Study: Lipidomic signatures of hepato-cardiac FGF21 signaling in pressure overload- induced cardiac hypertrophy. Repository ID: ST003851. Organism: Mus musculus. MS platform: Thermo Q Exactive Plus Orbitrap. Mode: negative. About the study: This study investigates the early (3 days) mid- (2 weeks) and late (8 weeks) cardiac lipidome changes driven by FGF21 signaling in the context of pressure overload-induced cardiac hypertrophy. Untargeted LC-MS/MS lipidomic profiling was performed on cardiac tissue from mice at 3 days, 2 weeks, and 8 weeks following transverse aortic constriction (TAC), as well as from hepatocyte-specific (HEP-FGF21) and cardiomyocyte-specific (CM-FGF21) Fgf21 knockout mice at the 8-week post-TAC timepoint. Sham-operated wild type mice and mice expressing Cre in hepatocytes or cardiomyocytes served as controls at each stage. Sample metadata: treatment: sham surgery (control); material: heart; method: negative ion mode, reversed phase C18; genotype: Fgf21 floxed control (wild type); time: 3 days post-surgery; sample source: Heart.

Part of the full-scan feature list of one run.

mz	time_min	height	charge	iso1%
876.4879	11.25	8.8e4	1	56
260.8992	11.25	7.2e4	-	-
814.5987	11.26	2.7e5	-	-
736.5208	11.26	9.0e4	1	62
230.9879	11.26	7.7e4	-	-
906.6254	11.27	3.0e5	1	63
782.5628	11.27	6.7e4	-	-
202.8565	11.28	2.7e5	-	-
925.4921	11.28	2.2e5	-	-
256.9066	11.28	1.3e5	-	-
815.6021	11.29	1.4e5	-	-
245.0044	11.29	8.3e4	-	-
802.5787	11.31	8.7e4	-	-
471.0090	11.31	6.9e4	-	-
840.6140	11.32	2.3e5	1	58
307.0026	11.36	7.8e4	-	-
161.9125	11.37	8.0e4	-	-
861.5472	11.37	6.9e4	-	-
940.4876	11.38	1.9e5	-	-
1091.4161	11.38	6.6e4	-	-
892.4822	11.39	2.9e5	1	63
481.3332	11.39	6.5e4	-	-
849.4588	11.41	1.3e5	-	-
249.9782	11.41	7.3e4	-	-
515.0154	11.42	8.7e4	-	-
445.0124	11.42	6.4e4	-	-
499.0211	11.42	6.3e4	-	-
931.4569	11.44	1.1e5	-	-
1090.4155	11.44	1.1e5	-	-
731.5441	11.44	6.5e4	-	-
860.5441	11.45	1.1e5	-	-
152.9958	11.45	9.6e4	-	-
214.9931	11.45	9.2e4	-	-
932.6156	11.45	7.6e4	1	65
800.4554	11.45	7.2e4	-	-
180.9908	11.45	6.3e4	-	-
868.4821	11.46	6.8e4	-	-
917.4860	11.47	1.4e5	1	68
866.6298	11.48	1.6e5	1	52
273.0171	11.48	1.2e5	-	-
736.5724	11.48	1.2e5	1	61
730.5408	11.48	1.2e5	-	-
746.5511	11.49	1.6e5	1	40
818.5724	11.51	3.3e5	1	53
297.1629	11.53	7.6e4	-	-
230.9883	11.53	7.3e4	-	-
860.5826	11.54	7.2e4	-	-
898.4767	11.59	1.7e5	-	-
818.5337	11.59	9.0e4	-	-
889.4460	11.60	1.0e5	1	50
515.0519	11.60	7.1e4	-	-
381.0201	11.61	6.4e4	-	-
368.9999	11.62	8.8e4	-	-
403.0216	11.63	6.5e4	-	-
954.5621	11.64	9.3e4	-	-
159.9776	11.67	2.0e5	-	-
245.0042	11.67	7.1e4	-	-
571.0412	11.67	6.2e4	-	-
952.5596	11.69	3.1e5	1	63
917.6077	11.69	2.5e5	1	71
872.6206	11.69	7.3e4	-	-
880.4816	11.70	1.6e5	1	54
793.6006	11.70	1.1e5	1	46
743.6122	11.71	1.8e5	1	60
932.6403	11.71	9.3e4	-	-
212.9973	11.71	8.6e4	-	-
820.6196	11.71	8.6e4	1	70
230.9881	11.71	7.1e4	-	-
174.9977	11.71	6.9e4	-	-
525.0193	11.71	6.3e4	-	-
951.5605	11.73	2.0e5	-	-
743.5980	11.73	2.0e5	1	64
929.4854	11.73	1.7e5	1	53
924.4930	11.73	1.6e5	-	-
871.6170	11.73	1.4e5	-	-
775.5144	11.73	1.2e5	-	-
889.4920	11.74	9.6e4	-	-
289.0120	11.74	8.6e4	-	-
818.6201	11.74	7.4e4	-	-
915.4621	11.75	8.7e4	1	79
844.5488	11.75	7.5e4	-	-
909.6343	11.75	7.5e4	-	-
653.0450	11.75	6.4e4	-	-
230.9874	11.78	8.2e4	-	-
212.9974	11.79	1.0e5	-	-
461.0438	11.79	6.7e4	-	-
789.5651	11.80	2.1e5	-	-
827.6209	11.80	1.1e5	-	-
535.0222	11.83	6.4e4	-	-
283.0014	11.84	1.1e5	-	-
561.0374	11.84	9.3e4	-	-
403.0215	11.84	7.3e4	-	-
435.0277	11.84	7.0e4	-	-
507.0284	11.84	7.0e4	-	-
828.6248	11.84	6.5e4	-	-
363.0097	11.84	6.4e4	-	-
802.5780	11.85	1.5e5	-	-
249.0156	11.85	6.5e4	-	-
359.0144	11.85	6.3e4	-	-
221.0038	11.85	6.2e4	-	-
